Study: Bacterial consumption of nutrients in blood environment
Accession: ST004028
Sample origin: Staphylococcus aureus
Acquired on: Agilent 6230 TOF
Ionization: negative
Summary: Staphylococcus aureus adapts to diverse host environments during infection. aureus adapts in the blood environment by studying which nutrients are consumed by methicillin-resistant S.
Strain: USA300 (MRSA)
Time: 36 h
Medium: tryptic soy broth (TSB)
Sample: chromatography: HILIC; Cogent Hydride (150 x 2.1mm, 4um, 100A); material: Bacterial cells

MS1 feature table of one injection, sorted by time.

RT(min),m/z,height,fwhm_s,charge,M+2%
3.93,579.227,8.4e3,11,-,-
3.93,177.063,8.1e3,46,-,-
3.93,649.305,6.1e3,5,-,-
3.95,538.347,3.2e4,10,-,-
3.95,481.155,2.6e4,12,-,-
3.95,422.129,2.0e4,29,-,-
3.95,292.106,9.2e3,8,-,-
3.95,293.169,7.8e3,37,-,-
3.95,545.231,6.5e3,17,-,-
3.95,385.155,6.3e3,5,-,-
3.96,724.374,1.7e4,25,-,-
3.96,502.251,1.4e4,14,-,-
3.96,288.064,1.2e4,9,-,-
3.96,320.124,1.0e4,10,-,-
3.96,599.262,1.0e4,9,-,-
3.96,515.228,1.0e4,21,-,-
3.96,651.210,9.9e3,67,-,-
3.96,584.255,8.4e3,16,-,-
3.96,653.311,8.2e3,5,-,-
3.96,544.263,7.1e3,8,-,-
3.96,641.167,7.1e3,18,-,-
3.96,1037.991,6.6e3,4,-,-
3.96,566.275,6.4e3,8,-,-
3.98,307.099,3.0e4,10,1,-
3.98,403.175,1.4e4,12,-,-
3.98,321.097,1.3e4,10,-,-
3.98,330.099,1.3e4,10,-,-
3.98,458.183,1.0e4,16,-,-
3.98,368.156,8.9e3,6,-,-
3.98,262.067,8.3e3,8,-,-
3.98,347.136,8.2e3,11,-,-
3.98,333.137,8.1e3,10,-,-
3.98,371.133,7.9e3,9,-,-
4.00,165.021,3.3e4,82,-,-
4.00,275.102,1.3e4,4,-,-
4.00,328.163,1.3e4,14,-,-
4.00,154.970,9.0e3,48,-,-
4.00,576.310,8.5e3,9,-,-
4.00,498.275,8.1e3,18,-,-
4.00,711.256,8.0e3,11,-,-
